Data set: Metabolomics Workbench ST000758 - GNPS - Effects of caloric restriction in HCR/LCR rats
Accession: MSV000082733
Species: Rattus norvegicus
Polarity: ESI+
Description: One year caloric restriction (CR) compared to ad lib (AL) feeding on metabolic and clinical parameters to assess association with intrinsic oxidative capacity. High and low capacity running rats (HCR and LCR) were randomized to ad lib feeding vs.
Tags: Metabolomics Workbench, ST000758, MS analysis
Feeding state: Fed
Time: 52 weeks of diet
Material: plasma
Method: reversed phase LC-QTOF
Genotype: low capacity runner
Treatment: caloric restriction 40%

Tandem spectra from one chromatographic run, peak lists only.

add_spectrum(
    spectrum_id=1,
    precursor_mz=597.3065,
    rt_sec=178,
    peaks=[(59.0630, 108), (183.1198, 6), (269.1369, 45), (372.9414, 37), (403.2065, 8), (455.1364, 69), (473.1403, 6), (537.2852, 139), (555.2866, 36), (597.3067, 999)]
)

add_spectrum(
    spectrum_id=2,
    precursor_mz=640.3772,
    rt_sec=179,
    peaks=[(102.1271, 386), (640.3717, 999)]
)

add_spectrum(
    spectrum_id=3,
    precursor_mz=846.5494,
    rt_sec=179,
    peaks=[(184.0721, 130), (634.3964, 8), (634.4152, 14), (646.3969, 42), (646.4294, 6), (672.4295, 8), (688.4337, 7), (690.4415, 6), (784.5508, 6), (786.2891, 6), (786.5125, 12), (792.5188, 25), (810.4919, 7), (810.5256, 34), (828.5365, 118), (829.3586, 8), (846.5472, 999)]
)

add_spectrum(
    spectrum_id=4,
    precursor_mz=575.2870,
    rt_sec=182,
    peaks=[(223.0503, 46), (271.2049, 48), (279.1158, 62), (321.0260, 59), (335.1749, 169), (377.0908, 181), (433.1538, 999), (575.2917, 212)]
)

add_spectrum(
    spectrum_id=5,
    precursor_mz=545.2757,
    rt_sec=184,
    peaks=[(183.0418, 145), (229.0036, 304), (379.1050, 105), (435.1685, 999), (545.2790, 414)]
)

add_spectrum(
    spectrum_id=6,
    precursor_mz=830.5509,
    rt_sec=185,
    peaks=[(184.0734, 122), (531.2712, 106), (794.5289, 31), (812.5391, 291), (830.5511, 999)]
)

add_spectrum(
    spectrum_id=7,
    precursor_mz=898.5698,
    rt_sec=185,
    peaks=[(184.0732, 66), (553.2527, 246), (554.2587, 297), (616.1559, 22), (715.5154, 17), (839.5043, 23), (844.5353, 52), (862.5470, 37), (862.5721, 13), (880.5632, 189), (898.5766, 999)]
)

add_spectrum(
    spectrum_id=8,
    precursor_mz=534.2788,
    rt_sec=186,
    peaks=[(119.0869, 234), (120.0874, 148), (121.0925, 62), (133.0681, 53), (134.0646, 59), (235.1500, 55), (237.1673, 86), (321.0306, 79), (367.3317, 516), (377.0924, 137), (383.2232, 133), (385.3444, 510), (400.2094, 80), (433.1559, 316), (439.1195, 134), (454.3835, 102), (499.3845, 54), (517.2371, 118), (517.2867, 135), (517.3519, 145), (518.3395, 55), (534.2830, 999)]
)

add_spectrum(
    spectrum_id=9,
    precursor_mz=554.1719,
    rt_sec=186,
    peaks=[(184.0742, 51), (207.0332, 67), (223.0635, 253), (266.9980, 162), (281.0511, 210), (297.0905, 62), (299.0647, 50), (355.0696, 752), (371.1016, 999), (420.1861, 129), (519.1287, 54), (537.1500, 117), (554.1746, 174)]
)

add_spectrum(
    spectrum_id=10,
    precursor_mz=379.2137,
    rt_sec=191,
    peaks=[(73.0688, 51), (101.0576, 60), (149.0225, 999), (151.1008, 109), (249.0737, 70), (261.1458, 96), (338.2003, 272), (361.3365, 56), (362.2747, 113), (362.3365, 423), (362.3593, 169), (379.2137, 346)]
)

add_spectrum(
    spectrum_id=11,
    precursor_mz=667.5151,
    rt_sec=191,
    peaks=[(309.2098, 185), (323.2256, 208), (327.2205, 59), (341.2356, 92), (383.2462, 40), (607.4924, 245), (625.5046, 27), (649.5001, 10), (667.5168, 999)]
)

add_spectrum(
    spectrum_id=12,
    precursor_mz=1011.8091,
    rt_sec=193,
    peaks=[(667.5177, 900), (727.5382, 136), (951.7859, 45), (1011.8094, 999)]
)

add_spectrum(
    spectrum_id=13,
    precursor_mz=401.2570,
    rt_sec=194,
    peaks=[(81.0690, 116), (141.0490, 176), (149.0930, 72), (157.1035, 50), (161.1430, 100), (289.0696, 613), (301.1425, 378), (323.2231, 999), (341.2346, 561), (383.2438, 149), (383.3294, 534)]
)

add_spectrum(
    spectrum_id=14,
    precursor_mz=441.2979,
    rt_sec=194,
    peaks=[(116.0973, 68), (135.0786, 110), (137.0945, 302), (177.1245, 221), (184.0747, 43), (219.1396, 70), (323.2241, 999), (341.2372, 399), (364.1941, 181), (381.2610, 185), (383.2434, 170), (424.2854, 65), (424.3087, 130), (441.2997, 415)]
)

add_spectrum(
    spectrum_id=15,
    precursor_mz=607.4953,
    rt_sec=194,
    peaks=[(219.1752, 67), (323.2251, 999), (341.2349, 314), (359.2435, 89), (434.7502, 106), (435.2484, 48), (478.3392, 114), (551.3926, 54), (607.4941, 962)]
)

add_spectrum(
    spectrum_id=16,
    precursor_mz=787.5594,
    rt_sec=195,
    peaks=[(309.2107, 108), (327.2173, 44), (383.2467, 64), (443.2667, 707), (607.4927, 30), (635.4921, 49), (667.5160, 273), (727.5381, 327), (787.5549, 999)]
)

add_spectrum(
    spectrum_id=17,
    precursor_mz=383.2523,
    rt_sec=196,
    peaks=[(323.2243, 999), (341.2348, 304), (383.2524, 258)]
)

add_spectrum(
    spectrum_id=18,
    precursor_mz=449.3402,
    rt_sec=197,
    peaks=[(59.0618, 320), (104.9930, 31), (181.0197, 27), (367.2777, 354), (372.1107, 20), (386.3400, 40), (389.2593, 161), (407.2553, 164), (407.3468, 82), (431.3462, 21), (431.3609, 148), (432.3463, 169), (449.3394, 999)]
)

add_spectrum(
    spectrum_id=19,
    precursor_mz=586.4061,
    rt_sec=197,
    peaks=[(119.0870, 117), (135.0824, 62), (189.1673, 53), (289.2505, 88), (302.3023, 259), (466.2395, 89), (569.3837, 999), (569.4729, 68), (586.3975, 527)]
)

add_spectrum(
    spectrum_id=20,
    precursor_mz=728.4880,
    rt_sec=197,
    peaks=[(184.0732, 134), (309.2099, 34), (323.2267, 41), (324.2298, 26), (383.2458, 26), (384.2545, 27), (443.2639, 48), (444.2698, 68), (608.4952, 107), (667.5200, 43), (668.5184, 627), (728.4786, 999)]
)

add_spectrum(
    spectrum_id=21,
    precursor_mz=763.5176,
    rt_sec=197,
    peaks=[(184.0730, 40), (309.2087, 181), (327.2220, 62), (345.2249, 23), (364.6952, 24), (383.2440, 126), (401.2491, 97), (415.2659, 25), (419.2283, 38), (419.3195, 32), (475.2957, 27), (616.1785, 39), (635.4724, 35), (635.4981, 111), (653.4976, 208), (667.5059, 76), (667.5349, 75), (703.4608, 25), (705.4854, 33), (727.5333, 291), (731.5350, 34), (763.5089, 999)]
)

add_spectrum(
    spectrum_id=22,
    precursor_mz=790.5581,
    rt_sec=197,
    peaks=[(184.0727, 147), (446.2425, 13), (772.5431, 224), (790.5524, 999)]
)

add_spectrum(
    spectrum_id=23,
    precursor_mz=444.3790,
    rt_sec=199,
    peaks=[(59.0630, 626), (288.2316, 35), (309.2121, 102), (310.2120, 177), (310.2280, 46), (315.1737, 69), (323.2246, 230), (324.2308, 462), (328.2236, 61), (341.2409, 38), (342.2344, 109), (363.3295, 30), (384.2509, 204), (402.2591, 83), (427.3744, 59), (444.3791, 999)]
)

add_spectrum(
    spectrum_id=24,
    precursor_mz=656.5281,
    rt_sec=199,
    peaks=[(367.3403, 54), (583.2467, 131), (639.3221, 999), (639.4920, 140), (656.5264, 936)]
)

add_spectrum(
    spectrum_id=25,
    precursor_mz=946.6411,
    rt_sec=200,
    peaks=[(367.2785, 58), (602.3560, 999), (616.1691, 77), (946.6359, 205)]
)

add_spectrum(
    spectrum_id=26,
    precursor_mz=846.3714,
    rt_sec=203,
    peaks=[(184.0713, 213), (263.1298, 56), (279.1186, 51), (551.2234, 106), (551.2438, 79), (646.4110, 55), (663.5195, 84), (695.2640, 105), (787.5009, 41), (828.5349, 327), (828.5992, 89), (829.3495, 999), (846.3681, 668)]
)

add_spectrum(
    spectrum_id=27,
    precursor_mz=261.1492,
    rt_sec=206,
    peaks=[(98.9759, 999), (99.9790, 288), (116.9811, 62), (140.0018, 68), (141.0029, 371), (158.0103, 109), (158.9952, 501), (159.0368, 109), (159.0456, 145), (159.9958, 380), (160.0334, 109), (177.0171, 230), (178.0049, 231), (201.0355, 347), (201.0618, 123), (201.0858, 123), (201.1048, 163)]
)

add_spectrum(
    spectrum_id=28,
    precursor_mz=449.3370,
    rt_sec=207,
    peaks=[(59.0627, 999), (449.3365, 990)]
)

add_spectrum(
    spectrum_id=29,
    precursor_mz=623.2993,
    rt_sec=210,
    peaks=[(59.0646, 119), (184.0715, 69), (353.2480, 36), (439.0854, 53), (501.0952, 43), (506.3915, 14), (563.3707, 30), (623.3032, 999)]
)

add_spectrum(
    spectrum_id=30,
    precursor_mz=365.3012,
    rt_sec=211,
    peaks=[(57.0713, 13), (147.1181, 20), (151.0748, 7), (245.0764, 9), (261.0511, 27), (307.2737, 19), (330.2493, 81), (365.3020, 999)]
)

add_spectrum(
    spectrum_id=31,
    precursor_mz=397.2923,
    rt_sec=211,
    peaks=[(119.0838, 83), (149.0213, 182), (149.0309, 31), (150.0282, 122), (155.0278, 158), (173.0427, 258), (216.9425, 25), (250.0763, 27), (250.0930, 40), (256.9751, 54), (267.1647, 28), (285.1646, 409), (316.2935, 103), (316.3159, 90), (323.2243, 45), (337.2406, 147), (355.2573, 246), (365.2948, 64), (379.2985, 115), (380.2166, 99), (380.3407, 99), (397.2944, 999)]
)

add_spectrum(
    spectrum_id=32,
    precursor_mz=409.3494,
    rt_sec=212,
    peaks=[(57.0727, 44), (71.0878, 42), (149.0233, 999), (150.0274, 529), (167.0337, 168), (168.0382, 83), (262.1491, 56), (280.1618, 110), (392.2857, 689), (409.3522, 416)]
)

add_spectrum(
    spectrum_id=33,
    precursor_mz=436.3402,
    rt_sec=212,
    peaks=[(57.0729, 24), (71.0932, 40), (113.1306, 85), (149.0244, 350), (167.0326, 70), (261.1503, 103), (279.1579, 47), (383.3288, 31), (391.2829, 588), (401.3307, 200), (418.3689, 49), (419.3128, 66), (419.3481, 49), (436.3385, 999)]
)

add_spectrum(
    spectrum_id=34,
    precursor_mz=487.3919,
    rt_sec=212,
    peaks=[(88.1147, 9), (335.9988, 26), (385.2988, 18), (423.3852, 68), (451.3795, 90), (452.3815, 10), (469.3892, 206), (469.4313, 112), (487.3943, 999)]
)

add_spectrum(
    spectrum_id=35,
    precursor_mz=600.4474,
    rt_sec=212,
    peaks=[(177.0911, 307), (210.1265, 14), (355.2153, 27), (414.2869, 19), (415.2527, 72), (541.3266, 66), (600.4487, 999)]
)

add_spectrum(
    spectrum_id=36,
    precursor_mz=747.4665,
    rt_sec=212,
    peaks=[(163.1144, 54), (177.0906, 139), (184.0743, 313), (219.1759, 43), (276.0957, 202), (382.1475, 62), (383.3426, 41), (400.1662, 95), (413.2577, 54), (438.2098, 94), (506.1988, 458), (562.2523, 338), (600.3040, 52), (618.3167, 999), (674.3807, 508), (729.5219, 718), (729.5558, 221), (730.4201, 211), (730.4525, 157), (747.4761, 661)]
)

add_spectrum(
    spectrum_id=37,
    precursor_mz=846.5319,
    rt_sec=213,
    peaks=[(184.0732, 106), (787.4834, 7), (788.5336, 7), (810.5312, 5), (828.5233, 103), (846.5312, 999)]
)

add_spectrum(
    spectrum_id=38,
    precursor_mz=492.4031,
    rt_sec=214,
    peaks=[(102.1287, 999), (251.0475, 118), (307.1078, 151), (363.1739, 281), (419.2319, 253), (475.2918, 543), (492.4074, 456)]
)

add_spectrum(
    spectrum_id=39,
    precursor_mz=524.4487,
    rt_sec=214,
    peaks=[(86.0995, 58), (104.1072, 170), (125.0030, 41), (133.0835, 66), (184.0739, 999), (258.1084, 62), (283.1752, 66), (341.3001, 53), (489.3284, 56), (506.3612, 376), (507.3537, 41), (507.4281, 382), (524.4493, 642)]
)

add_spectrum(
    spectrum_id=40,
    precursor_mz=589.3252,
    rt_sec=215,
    peaks=[(59.0634, 178), (187.1505, 11), (384.3381, 20), (536.3912, 18), (554.4250, 42), (589.3266, 999)]
)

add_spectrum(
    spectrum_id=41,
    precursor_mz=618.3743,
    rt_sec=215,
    peaks=[(88.1135, 261), (161.1299, 27), (228.2009, 65), (383.3151, 99), (557.1651, 51), (559.1724, 85), (618.3799, 999)]
)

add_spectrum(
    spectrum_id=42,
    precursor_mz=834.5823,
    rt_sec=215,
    peaks=[(184.0729, 126), (353.2207, 6), (363.1701, 13), (651.4688, 10), (678.4625, 27), (688.3805, 16), (716.4846, 13), (730.4974, 15), (761.4415, 6), (775.4332, 19), (775.4831, 6), (780.5468, 6), (798.5107, 9), (798.5500, 19), (798.6136, 17), (799.5372, 11), (816.5140, 9), (816.5755, 65), (817.4924, 14), (817.5323, 80), (831.8441, 9), (834.5779, 999)]
)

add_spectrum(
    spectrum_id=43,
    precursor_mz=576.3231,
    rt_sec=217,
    peaks=[(88.1113, 56), (104.1111, 54), (119.0874, 200), (361.0975, 60), (363.1817, 60), (369.3489, 316), (397.2040, 195), (399.1430, 63), (411.1687, 64), (417.1593, 46), (441.1694, 44), (458.2962, 67), (530.4144, 97), (531.2734, 999), (541.3776, 154), (545.2740, 49), (559.2914, 463), (559.3556, 83), (559.3992, 149), (559.4924, 74), (576.3177, 323)]
)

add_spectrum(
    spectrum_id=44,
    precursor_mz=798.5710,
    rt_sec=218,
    peaks=[(149.0234, 122), (167.0336, 46), (184.0728, 192), (279.1590, 55), (391.2838, 711), (780.5492, 999)]
)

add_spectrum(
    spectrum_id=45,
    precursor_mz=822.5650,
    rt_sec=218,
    peaks=[(184.0727, 167), (804.5485, 700), (822.5567, 999)]
)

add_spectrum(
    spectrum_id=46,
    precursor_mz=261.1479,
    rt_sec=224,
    peaks=[(98.9773, 999), (99.9790, 373), (116.9827, 43), (117.9939, 86), (140.0008, 424), (141.0045, 315), (141.0380, 185), (158.0117, 75), (158.9974, 175), (159.0282, 75), (159.0451, 224), (160.0001, 309), (160.0389, 50), (178.0527, 79), (201.0628, 140), (201.0746, 84), (201.0961, 84), (219.0346, 117)]
)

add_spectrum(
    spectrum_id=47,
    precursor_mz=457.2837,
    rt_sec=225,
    peaks=[(155.0355, 107), (173.0410, 190), (184.0779, 92), (285.1770, 88), (289.0914, 38), (323.2228, 591), (337.2408, 263), (341.2388, 292), (345.1661, 205), (397.2587, 45), (397.2861, 885), (401.2247, 289), (415.3049, 382), (457.2853, 999)]
)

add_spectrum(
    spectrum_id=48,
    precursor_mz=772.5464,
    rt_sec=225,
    peaks=[(184.0729, 260), (414.2733, 52), (754.5348, 999), (772.5473, 704)]
)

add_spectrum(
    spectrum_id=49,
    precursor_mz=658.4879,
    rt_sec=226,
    peaks=[(133.0639, 17), (133.0823, 17), (177.0916, 260), (268.1908, 14), (367.3315, 11), (369.3539, 29), (459.2631, 50), (658.4850, 999)]
)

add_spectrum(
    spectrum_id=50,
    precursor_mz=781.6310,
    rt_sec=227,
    peaks=[(184.0731, 46), (381.2963, 999), (423.3165, 40), (781.6232, 132)]
)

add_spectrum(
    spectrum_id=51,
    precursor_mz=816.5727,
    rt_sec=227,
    peaks=[(184.0726, 134), (646.4337, 8), (665.2614, 23), (676.4470, 9), (716.4738, 8), (780.5433, 27), (781.3181, 9), (798.5541, 164), (816.5693, 999)]
)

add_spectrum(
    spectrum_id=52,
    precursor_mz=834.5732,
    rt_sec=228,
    peaks=[(576.2686, 86), (632.3291, 89), (660.3967, 65), (688.3923, 75), (761.4807, 137), (772.5204, 40), (817.5431, 999), (834.5681, 433)]
)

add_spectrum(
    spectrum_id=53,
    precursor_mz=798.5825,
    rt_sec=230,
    peaks=[(149.0234, 188), (167.0343, 65), (184.0739, 116), (279.1599, 101), (391.2846, 999), (780.5514, 460)]
)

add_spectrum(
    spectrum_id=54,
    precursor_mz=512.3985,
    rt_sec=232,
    peaks=[(88.1146, 53), (122.0811, 24), (133.0633, 60), (133.0865, 24), (153.0649, 33), (177.0908, 524), (317.3235, 26), (327.1735, 79), (327.1924, 195), (379.3588, 36), (421.3649, 42), (421.3833, 30), (467.3698, 32), (477.3875, 61), (495.3574, 23), (495.3719, 46), (495.3904, 86), (512.4014, 999)]
)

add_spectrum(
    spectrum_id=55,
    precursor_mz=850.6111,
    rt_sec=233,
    peaks=[(184.0725, 121), (369.3505, 8), (387.2473, 8), (443.3117, 9), (648.3202, 7), (667.4943, 24), (678.4594, 9), (678.4744, 9), (732.4980, 37), (777.4860, 29), (791.4531, 24), (791.4829, 17), (796.5436, 15), (800.5659, 19), (800.5903, 14), (814.5699, 100), (818.5739, 15), (818.6091, 13), (832.5771, 164), (833.5142, 10), (833.5459, 25), (850.6039, 999)]
)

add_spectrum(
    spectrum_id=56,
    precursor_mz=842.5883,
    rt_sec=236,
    peaks=[(184.0727, 173), (806.5618, 379), (824.5721, 621), (842.5825, 999)]
)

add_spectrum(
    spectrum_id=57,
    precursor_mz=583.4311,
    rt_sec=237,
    peaks=[(184.0838, 470), (233.2175, 265), (369.3515, 999), (383.3317, 565), (523.3832, 132), (583.4351, 628)]
)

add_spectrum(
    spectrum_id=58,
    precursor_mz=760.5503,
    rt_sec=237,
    peaks=[(184.0728, 210), (742.5336, 999), (760.5431, 665)]
)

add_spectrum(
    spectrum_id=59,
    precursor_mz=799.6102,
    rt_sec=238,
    peaks=[(184.0732, 189), (391.2825, 67), (392.2862, 74), (781.5542, 999)]
)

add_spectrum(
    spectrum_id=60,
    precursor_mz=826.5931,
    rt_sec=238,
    peaks=[(184.0730, 257), (436.3418, 44), (658.4454, 97), (790.5712, 529), (808.5786, 999)]
)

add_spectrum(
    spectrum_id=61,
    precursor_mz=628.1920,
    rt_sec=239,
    peaks=[(207.0320, 43), (223.0627, 237), (266.9999, 92), (281.0532, 147), (297.0799, 69), (341.0187, 171), (355.0702, 823), (371.1001, 999), (429.0879, 153), (445.1185, 298), (593.1565, 106), (611.1578, 58), (611.3253, 62), (628.1912, 644)]
)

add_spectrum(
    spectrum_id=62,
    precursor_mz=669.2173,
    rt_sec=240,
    peaks=[(59.0623, 222), (219.1719, 91), (219.1834, 105), (219.1997, 42), (279.0875, 332), (279.1537, 119), (369.3417, 109), (384.3280, 84), (606.8708, 140), (616.1754, 176), (616.4907, 247), (633.4366, 72), (669.2210, 999)]
)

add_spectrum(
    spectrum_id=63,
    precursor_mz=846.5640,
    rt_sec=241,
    peaks=[(184.0727, 163), (828.5519, 726), (846.5536, 999)]
)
